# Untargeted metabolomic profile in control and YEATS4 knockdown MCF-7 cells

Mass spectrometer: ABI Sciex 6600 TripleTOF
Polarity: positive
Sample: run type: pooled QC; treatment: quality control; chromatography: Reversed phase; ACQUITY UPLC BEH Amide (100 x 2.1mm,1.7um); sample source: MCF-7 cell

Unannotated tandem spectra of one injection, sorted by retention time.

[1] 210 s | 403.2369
260.968/148
252.178/999
250.011/74
238.915/74
190.011/74
182.861/74
157.019/74
98.982/74
86.099/74
64.912/74

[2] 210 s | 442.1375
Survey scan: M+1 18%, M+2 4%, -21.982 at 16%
371.384/36
296.957/36
291.082/248
257.982/53
256.979/71
252.176/36
214.960/53
174.044/999
159.033/294
96.926/18

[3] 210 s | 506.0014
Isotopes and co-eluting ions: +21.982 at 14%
445.984/999
404.954/219
348.012/219
312.924/219
291.077/219
256.981/219
174.044/329
159.038/329
61.912/110
59.001/110

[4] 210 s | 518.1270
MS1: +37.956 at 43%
372.959/999
326.054/749
259.834/250
250.029/749
239.044/250
235.019/500
181.940/250
159.070/250
133.168/250
95.110/250

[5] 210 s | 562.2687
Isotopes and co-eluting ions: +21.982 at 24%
475.222/409
457.225/999
278.935/136
249.989/136
120.068/136
98.018/136
82.919/136
51.069/136
45.957/136
45.035/136

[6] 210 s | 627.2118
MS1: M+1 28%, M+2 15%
391.446/90
368.287/90
325.105/448
299.809/90
259.986/90
217.981/90
174.044/999
135.054/90
117.140/90
108.134/90

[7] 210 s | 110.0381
106.066/999
93.052/999
89.102/999
73.076/999
66.034/999
56.052/999
48.942/856
46.912/856
42.036/856
40.917/856

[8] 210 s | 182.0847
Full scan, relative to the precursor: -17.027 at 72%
112.065/39
111.009/125
101.011/39
99.982/477
98.978/999
97.055/58
82.999/167
71.955/48
56.967/29
54.986/114

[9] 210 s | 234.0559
202.039/569
191.161/880
190.061/569
173.085/569
155.075/711
111.046/999
99.983/427
98.978/711
82.998/427
45.038/284

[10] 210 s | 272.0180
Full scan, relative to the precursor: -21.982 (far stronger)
208.020/400
190.007/999
172.950/400
168.014/400
136.064/400
110.028/200
97.068/200
85.028/200
75.029/400
54.983/200

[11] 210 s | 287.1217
190.009/35
152.062/999
136.064/954
135.035/35
110.041/17
103.902/17
81.974/17
69.908/17
53.013/17
52.060/17

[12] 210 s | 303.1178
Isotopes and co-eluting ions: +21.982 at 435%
152.061/999
135.035/61
110.041/10

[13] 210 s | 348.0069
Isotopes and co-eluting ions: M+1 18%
305.992/48
287.982/96
244.970/48
198.149/48
152.061/999
136.970/24
135.030/96
116.950/24
101.021/24
98.988/72

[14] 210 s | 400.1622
296.954/500
268.111/749
257.985/500
256.981/999
238.922/250
214.956/250
197.957/250
190.009/250
136.074/999
86.995/250

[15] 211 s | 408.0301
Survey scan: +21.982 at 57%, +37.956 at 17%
366.022/163
348.004/999
325.957/163
269.974/163
257.085/327
256.974/163
238.972/163
235.023/408
98.977/82
57.072/82

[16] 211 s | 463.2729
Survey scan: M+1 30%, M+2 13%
348.007/291
342.031/999
332.162/437
245.144/437
217.135/583
165.101/146
86.098/146
83.895/146
70.064/437
64.995/146

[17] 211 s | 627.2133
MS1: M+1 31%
325.100/839
245.129/168
240.916/168
237.018/168
222.165/168
217.137/168
202.815/168
184.083/671
182.988/168
174.046/999

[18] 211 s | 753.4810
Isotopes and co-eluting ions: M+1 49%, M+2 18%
753.472/999
709.481/362
691.970/241
675.504/362
184.077/482
174.036/121
158.160/121
145.147/121
132.910/121
44.009/121

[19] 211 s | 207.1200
161.117/41
131.055/25
125.029/33
120.085/999
107.057/61
103.057/188
93.072/33
79.055/44
77.043/33
42.036/70

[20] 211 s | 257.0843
214.958/24
196.952/18
154.937/63
120.086/54
112.924/24
103.064/12
98.978/999
79.056/12
71.954/18
54.988/24

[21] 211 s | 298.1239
274.987/38
256.972/687
214.960/139
212.985/22
196.950/32
166.076/61
154.935/69
136.064/50
98.978/999
54.987/22

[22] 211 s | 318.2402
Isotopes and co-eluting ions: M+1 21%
257.973/199
256.972/999
214.960/199
154.934/265
150.066/199
145.055/132
144.102/132
99.109/132
98.978/570
85.027/460

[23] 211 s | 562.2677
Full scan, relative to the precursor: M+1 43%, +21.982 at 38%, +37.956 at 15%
475.234/958
465.985/217
457.213/999
223.981/217
133.821/109
126.988/109
121.031/109
98.953/109
63.959/109
59.987/109

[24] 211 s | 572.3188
514.560/244
475.244/244
414.971/488
387.303/999
372.957/244
256.977/488
178.111/244
141.051/122
133.821/122
40.060/244

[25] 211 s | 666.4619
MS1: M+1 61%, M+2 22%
666.469/706
389.322/108
387.303/108
184.078/999
152.040/54
148.038/54
138.109/54
110.054/54
101.902/54
99.857/54

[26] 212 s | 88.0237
88.024/500
71.062/250
61.014/250
58.999/999
57.988/250
55.960/250
44.942/214
44.053/500
43.023/250
42.052/214

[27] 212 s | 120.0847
102.095/999
74.061/333
60.079/333
59.075/666
58.066/666
56.048/333
53.902/333
52.019/666
51.008/333
45.036/333

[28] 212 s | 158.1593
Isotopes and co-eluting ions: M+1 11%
126.971/166
98.977/415
84.086/249
74.939/166
71.956/166
70.072/166
58.066/999
57.936/166
44.052/83
41.029/83

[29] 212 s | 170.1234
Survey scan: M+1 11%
93.060/344
91.055/172
83.086/258
81.073/344
79.056/344
67.055/344
58.064/172
57.070/258
55.055/999
43.055/172

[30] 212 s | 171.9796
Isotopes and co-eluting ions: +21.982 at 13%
145.079/999
112.923/999
95.856/500
81.061/500
79.059/500
75.024/500
72.943/500
72.087/500
70.065/999
48.004/500

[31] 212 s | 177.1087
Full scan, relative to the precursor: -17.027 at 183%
160.078/999
143.078/500
134.101/999
132.084/999
115.055/999
105.071/500
98.982/500
67.036/250
65.044/250
43.019/500

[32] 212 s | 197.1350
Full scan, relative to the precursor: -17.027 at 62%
153.047/10
152.061/999
135.035/370
134.101/50
110.037/166
109.054/43
84.082/49
56.965/15
46.066/83
43.029/10

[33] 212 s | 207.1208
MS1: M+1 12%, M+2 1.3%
161.113/26
152.061/26
131.059/30
120.083/999
112.009/26
107.053/55
103.057/249
93.071/21
79.058/26
42.035/71

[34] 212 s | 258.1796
127.028/31
126.068/380
120.085/139
103.057/31
99.983/62
98.978/796
85.031/999
69.071/62
60.083/46
54.986/31

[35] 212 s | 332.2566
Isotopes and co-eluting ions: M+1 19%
232.926/400
174.047/400
173.129/400
159.038/799
98.977/999
96.053/200
85.027/599
80.967/200
69.072/200
46.069/200

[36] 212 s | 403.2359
272.868/92
252.176/999
185.091/46
162.990/46
152.057/46
130.065/46
111.046/46
107.947/46
86.099/46
69.003/46

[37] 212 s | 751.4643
751.468/999
673.453/310
252.185/464
251.781/155
223.807/155
199.971/155
184.087/155
173.153/155
136.107/155
53.902/155

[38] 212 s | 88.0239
71.066/155
60.997/155
58.999/999
57.991/155
56.977/155
45.994/133
44.982/311
43.932/155
43.018/155
42.037/133

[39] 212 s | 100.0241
71.954/999
58.999/999
58.027/999
56.966/999
55.992/500
54.988/999
44.015/999
43.018/999
42.037/500
41.022/500

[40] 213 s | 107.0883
91.058/95
79.058/95
78.035/95
77.041/999
62.973/95
58.907/95
53.039/95
51.024/284
47.952/189
40.977/95

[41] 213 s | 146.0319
105.002/35
100.024/409
86.991/94
58.997/999
57.987/35

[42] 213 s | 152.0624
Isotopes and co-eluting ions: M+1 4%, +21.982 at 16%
152.061/114
135.035/999
134.050/35
110.038/479
109.056/25
107.038/46
82.042/51
80.027/42
55.032/56
43.029/90

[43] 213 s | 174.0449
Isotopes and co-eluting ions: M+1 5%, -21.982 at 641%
152.054/106
135.035/999
130.074/79
110.037/535
108.055/53
93.011/53
83.027/53
82.041/53
80.028/53
56.966/53

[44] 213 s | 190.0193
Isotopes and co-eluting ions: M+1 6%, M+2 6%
118.066/999
98.984/666
83.072/333
81.060/333
79.059/333
77.976/333
58.997/333
58.064/333
56.050/333
44.000/333

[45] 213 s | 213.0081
197.110/500
135.033/500
110.016/250
102.929/250
98.979/500
93.077/250
72.943/999
58.055/250
56.964/250
55.054/250

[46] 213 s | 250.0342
208.022/126
190.009/999
172.001/126
152.062/252
146.995/126
99.094/126
98.977/636
72.940/63
56.967/63
46.057/63

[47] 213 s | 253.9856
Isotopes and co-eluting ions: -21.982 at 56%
171.973/500
152.057/500
127.985/749
125.992/999
103.064/749
98.975/749
86.097/749
72.944/999
60.055/250
56.967/500

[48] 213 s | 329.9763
270.924/500
269.953/749
241.984/500
228.909/999
223.966/749
120.077/250
114.952/250
98.988/749
96.939/250
66.897/250

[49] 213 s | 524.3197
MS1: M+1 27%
352.299/22
339.303/999
265.259/33
260.066/22
135.126/22
123.121/22
109.105/22
97.104/22
88.041/22
67.055/22

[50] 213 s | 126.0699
113.011/500
103.009/500
85.001/999
82.038/500
77.098/500
54.038/500
50.900/428
43.920/428
41.981/428
41.009/999

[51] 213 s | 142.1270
111.004/500
82.998/500
81.047/500
73.949/500
71.956/250
68.055/250
58.956/250
57.070/500
55.055/999
41.041/250

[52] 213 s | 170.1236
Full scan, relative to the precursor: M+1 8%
91.056/239
86.063/179
83.086/403
79.056/239
69.075/120
67.058/179
55.057/999
44.014/179
43.055/120
41.040/179

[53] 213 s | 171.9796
155.059/999
145.077/999
126.136/999
112.927/999
102.049/500
97.051/500
72.086/500
67.056/500
55.058/500
41.028/500

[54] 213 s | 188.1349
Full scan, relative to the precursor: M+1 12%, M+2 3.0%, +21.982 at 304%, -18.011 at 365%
125.099/180
107.086/441
100.112/206
97.102/426
83.089/709
81.072/147
79.055/585
67.057/190
57.070/134
55.056/999

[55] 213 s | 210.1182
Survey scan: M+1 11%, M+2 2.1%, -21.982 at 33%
106.091/69
98.975/46
97.105/46
88.080/92
70.067/46
59.061/999
57.034/46
55.054/46
44.050/46
42.035/69

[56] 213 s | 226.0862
208.071/220
120.057/220
102.973/999
102.013/220
101.007/220
96.083/146
95.061/146
84.001/220
79.058/146
59.061/146

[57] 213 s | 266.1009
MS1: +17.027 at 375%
225.013/102
179.080/61
178.077/81
150.060/102
148.065/262
137.069/203
136.064/999
82.032/41
56.052/41
45.035/41

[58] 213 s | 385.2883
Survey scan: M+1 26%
283.964/191
178.081/191
136.066/999
131.092/286
98.977/191
93.072/191
91.053/95
79.058/95
67.060/191
59.063/95

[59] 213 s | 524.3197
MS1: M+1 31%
352.299/50
339.300/999
265.268/37
111.118/25
107.085/25
95.087/25
88.043/50
83.086/25
81.071/25
57.070/25

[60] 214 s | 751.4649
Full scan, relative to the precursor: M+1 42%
751.460/538
673.479/202
352.309/67
345.173/67
344.701/67
339.303/999
308.757/67
307.085/135
191.188/67
184.081/270

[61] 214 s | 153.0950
136.038/999
135.099/103
111.044/205
110.044/103
108.038/103
94.015/103
84.967/103
79.055/103
68.027/51
55.034/103

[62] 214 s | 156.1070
156.106/720
110.073/720
85.075/360
83.063/999
82.066/360
69.074/540
68.055/360
56.967/360
42.035/360
41.040/540

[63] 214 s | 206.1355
150.072/167
124.028/292
111.004/469
101.013/167
97.057/67
82.999/999
82.052/33
80.037/33
70.018/33
69.898/33

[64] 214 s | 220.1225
185.070/168
166.203/168
157.082/335
145.084/168
130.071/168
111.006/168
86.097/999
83.001/168
55.022/84
44.051/84

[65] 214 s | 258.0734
154.942/62
126.071/345
98.977/999
97.065/42
85.031/436
73.064/42
71.954/42
69.072/42
60.086/42
54.989/42

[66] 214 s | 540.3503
273.100/182
268.102/182
257.258/182
239.209/182
157.022/182
126.070/182
102.057/182
98.978/999
85.028/182
47.047/182

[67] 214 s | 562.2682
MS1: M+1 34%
475.232/536
457.214/999
293.995/152
249.059/76
223.979/76
177.116/76
133.094/76
118.137/76
86.106/76
47.067/76

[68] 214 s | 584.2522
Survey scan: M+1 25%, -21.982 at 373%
497.220/999
488.916/666
457.229/666
454.432/333
447.511/333
434.063/333
424.984/333
417.879/333
385.996/333
214.940/666

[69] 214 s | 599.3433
339.303/999
335.084/400
309.899/200
283.114/200
230.026/200
229.860/200
222.245/200
198.082/200
175.229/200
122.149/200

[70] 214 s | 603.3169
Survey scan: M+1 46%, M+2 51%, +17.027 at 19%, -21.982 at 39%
560.958/999
542.947/999
339.306/999
269.235/500
245.221/500
243.212/500
218.779/500
155.016/999
151.116/500
93.049/500

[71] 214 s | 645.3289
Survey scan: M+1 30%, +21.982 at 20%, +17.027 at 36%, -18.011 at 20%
385.290/999
288.131/333
212.229/666
210.239/333
188.140/333
187.826/333
177.105/333
163.011/333
157.094/333
116.998/333

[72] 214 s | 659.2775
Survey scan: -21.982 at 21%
659.287/572
645.328/229
479.210/999
385.279/114
381.231/114
375.180/114
358.190/114
322.859/114
317.080/114
283.024/114

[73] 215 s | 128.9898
84.083/999
83.065/312
82.057/780
81.049/312
67.060/156
59.052/156
56.967/906
56.052/468
44.052/312
42.032/156

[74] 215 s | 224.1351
162.092/485
150.059/243
143.080/243
142.073/243
136.066/243
134.104/243
121.091/999
120.082/243
100.982/243
98.977/243

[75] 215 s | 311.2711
210.988/500
182.987/999
163.060/250
142.016/250
122.078/250
121.088/250
120.083/250
98.977/250
57.066/250
56.080/250

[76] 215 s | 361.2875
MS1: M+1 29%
301.012/999
240.999/999
229.998/999
229.000/999
211.956/999
210.992/999
198.979/999
174.046/999
93.072/999
53.941/500

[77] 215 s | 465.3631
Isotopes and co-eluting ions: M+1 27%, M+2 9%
447.354/146
292.159/73
272.810/73
240.999/73
224.051/73
184.081/999
169.213/73
163.194/73
161.106/73
79.044/73

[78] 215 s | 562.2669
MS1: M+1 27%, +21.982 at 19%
562.263/159
475.228/583
471.999/238
461.020/159
457.211/999
158.882/79
133.087/159
104.923/79
92.911/79
50.946/79

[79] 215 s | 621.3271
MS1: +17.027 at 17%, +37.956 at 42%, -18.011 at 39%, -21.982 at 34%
621.329/328
457.235/328
361.290/999
283.024/328
212.175/164
107.136/328
86.099/164
74.032/164
65.088/164
55.897/164

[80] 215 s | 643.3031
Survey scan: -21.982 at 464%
361.284/999
316.985/500
285.790/500
283.039/500
271.097/500
265.002/500
260.186/500
238.981/500
213.824/500
188.846/500

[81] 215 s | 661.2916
571.041/999
481.237/999
377.796/500
348.337/500
314.214/500
225.074/500
184.057/500
151.943/500
43.994/500
43.002/500

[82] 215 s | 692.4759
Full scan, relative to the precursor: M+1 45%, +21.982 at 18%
692.485/999
632.989/999
286.708/500
283.734/500
271.185/500
184.072/999
168.052/500
101.098/500
70.046/500
58.032/500

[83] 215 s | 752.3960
735.370/400
734.387/400
693.006/400
533.301/599
434.218/999
288.314/400
184.079/799
136.128/400
125.013/200
86.099/200

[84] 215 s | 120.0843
118.073/250
103.060/749
102.095/999
91.060/250
77.043/250
65.041/500
59.072/500
58.069/749
45.036/250
44.050/250

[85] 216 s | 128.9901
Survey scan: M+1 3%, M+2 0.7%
95.069/95
84.082/728
83.065/95
82.055/236
68.050/95
56.966/999
56.052/323
44.049/47
43.032/47
42.036/95

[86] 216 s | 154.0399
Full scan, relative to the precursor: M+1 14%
123.010/999
108.060/500
95.014/999
94.058/500
85.017/999
82.056/500
68.024/500
56.968/500
51.007/999
40.989/999

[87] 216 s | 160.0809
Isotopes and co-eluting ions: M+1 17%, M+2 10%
133.058/749
132.084/999
117.061/999
115.056/999
114.041/749
105.070/500
86.012/500
79.055/500
72.084/749
43.020/500

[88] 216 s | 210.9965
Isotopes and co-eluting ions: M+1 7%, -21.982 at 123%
128.987/186
110.978/45
100.995/687
66.989/12
60.056/27
56.966/999

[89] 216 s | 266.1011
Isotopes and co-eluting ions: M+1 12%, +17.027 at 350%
179.078/118
150.061/53
148.067/239
137.066/293
136.066/999
120.083/94
119.041/40
83.034/40
82.033/53
71.016/40

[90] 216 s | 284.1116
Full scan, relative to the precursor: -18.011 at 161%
218.081/16
179.084/16
177.062/16
176.056/16
137.064/269
136.066/999
120.043/16
119.043/16
83.033/16
71.015/85

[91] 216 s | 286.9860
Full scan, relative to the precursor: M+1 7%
214.965/346
198.971/260
172.950/173
154.935/560
152.066/433
147.964/173
137.068/260
136.067/999
112.920/173
98.979/173

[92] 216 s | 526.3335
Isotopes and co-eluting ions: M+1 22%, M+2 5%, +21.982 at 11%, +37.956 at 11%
421.305/82
354.317/82
341.315/999
340.311/55
267.279/55
173.024/55
155.018/186
106.052/110
88.043/82
85.101/55

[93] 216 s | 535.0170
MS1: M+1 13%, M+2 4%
474.993/999
444.991/106
402.978/71
384.953/662
354.942/71
341.312/177
155.011/35
106.055/35
98.986/35
88.039/35

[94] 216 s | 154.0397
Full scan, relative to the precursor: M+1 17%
137.036/500
111.921/500
96.042/500
85.018/999
82.019/999
81.071/500
51.009/500
44.927/500
42.978/428
40.988/428

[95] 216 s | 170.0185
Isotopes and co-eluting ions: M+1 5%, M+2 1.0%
128.988/17
124.089/28
100.995/70
96.075/11
93.063/11
82.983/23
70.067/11
68.051/23
66.988/17
56.966/999

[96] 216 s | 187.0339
170.073/101
104.969/101
100.997/101
83.084/50
81.044/101
72.999/50
59.064/50
56.965/999
56.049/50
40.021/50

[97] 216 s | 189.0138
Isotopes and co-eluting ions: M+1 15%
155.068/73
110.978/49
106.971/49
100.993/97
98.977/999
84.082/49
83.084/49
71.954/49
56.966/199
54.988/97

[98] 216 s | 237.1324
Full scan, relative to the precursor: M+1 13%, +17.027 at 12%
131.054/86
125.074/535
124.006/86
120.083/999
108.047/129
103.060/129
98.975/86
82.016/129
56.058/86
44.051/215

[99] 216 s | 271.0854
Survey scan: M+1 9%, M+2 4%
219.087/213
176.101/310
175.089/117
152.075/999
150.059/266
149.076/133
134.063/366
128.990/370
100.993/291
56.967/86

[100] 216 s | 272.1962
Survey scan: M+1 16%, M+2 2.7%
213.120/44
176.089/44
153.083/127
152.076/102
135.064/45
128.988/90
111.083/43
85.029/999
83.086/82
60.080/63

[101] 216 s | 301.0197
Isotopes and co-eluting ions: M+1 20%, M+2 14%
210.984/999
182.989/705
168.984/353
153.075/353
150.969/529
138.961/353
128.990/529
100.995/353
85.029/881
83.088/353

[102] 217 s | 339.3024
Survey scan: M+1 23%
339.303/999
248.982/999
212.975/599
203.962/599
95.087/599
69.070/799
67.057/400
59.064/400
57.072/799
55.059/400

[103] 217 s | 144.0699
102.974/226
102.059/113
98.064/226
74.062/113
70.072/339
57.036/452
56.051/999
43.959/97
43.018/339
42.008/97

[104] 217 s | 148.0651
120.045/500
119.061/999
100.028/500
86.991/749
85.015/500
84.049/500
76.024/500
60.992/749
58.996/500
44.050/749

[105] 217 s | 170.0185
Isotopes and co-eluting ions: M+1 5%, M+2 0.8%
110.976/21
110.074/21
100.993/88
83.061/21
70.068/14
68.050/14
66.987/14
64.972/14
63.892/14
56.965/999

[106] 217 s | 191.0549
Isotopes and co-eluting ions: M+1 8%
148.118/30
118.073/30
88.024/999
76.024/161
61.015/30
58.996/103
57.987/20
56.965/59
44.050/40
42.034/20

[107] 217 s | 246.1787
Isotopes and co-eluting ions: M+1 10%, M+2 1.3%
144.106/13
85.031/999
60.083/29
57.071/11

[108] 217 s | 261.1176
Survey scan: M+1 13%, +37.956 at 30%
148.065/30
144.109/22
102.059/74
98.978/30
88.038/58
86.062/37
85.032/999
84.045/22
60.084/22
44.053/22

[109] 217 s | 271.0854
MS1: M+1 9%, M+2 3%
219.085/166
176.102/227
175.093/131
152.075/999
150.059/150
149.077/85
134.062/292
128.988/426
100.995/231
56.967/76

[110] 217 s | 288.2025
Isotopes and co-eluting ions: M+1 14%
219.080/134
152.076/366
134.068/179
128.990/999
100.995/415
98.979/90
86.098/898
72.087/90
69.071/90
56.968/179

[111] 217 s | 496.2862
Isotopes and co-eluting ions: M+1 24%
311.274/999
237.231/58
128.988/58
121.105/58
86.103/29
83.092/29
81.066/29
80.107/29
77.922/29
67.055/58

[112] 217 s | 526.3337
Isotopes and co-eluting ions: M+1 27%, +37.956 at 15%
421.287/125
354.309/124
341.318/999
311.274/63
173.029/48
155.012/128
106.050/166
88.043/163
83.089/32
60.046/32

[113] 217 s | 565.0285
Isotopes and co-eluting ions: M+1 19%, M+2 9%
493.005/151
474.990/999
444.988/151
402.978/101
384.956/252
354.320/151
341.323/564
164.836/50
160.981/50
103.024/50

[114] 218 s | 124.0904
111.010/128
83.001/232
81.056/85
80.052/85
79.028/43
78.041/43
77.025/43
47.018/43
42.037/999
41.912/43

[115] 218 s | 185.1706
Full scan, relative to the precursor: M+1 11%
112.081/354
102.967/999
95.051/236
84.002/471
82.999/354
81.071/354
75.950/236
58.977/354
58.069/236
57.069/354

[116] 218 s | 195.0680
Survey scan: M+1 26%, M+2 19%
136.028/83
123.005/524
113.009/133
95.001/340
92.038/50
85.015/355
82.014/999
67.006/66
51.010/50
40.989/167

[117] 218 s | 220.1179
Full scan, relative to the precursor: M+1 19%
185.076/561
157.079/945
147.066/281
145.077/281
130.073/561
123.007/281
86.097/999
85.014/281
82.018/281
69.073/281

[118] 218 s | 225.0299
153.050/153
143.030/153
124.028/306
111.006/521
101.953/383
101.009/559
96.087/230
82.999/999
82.066/153
43.055/77
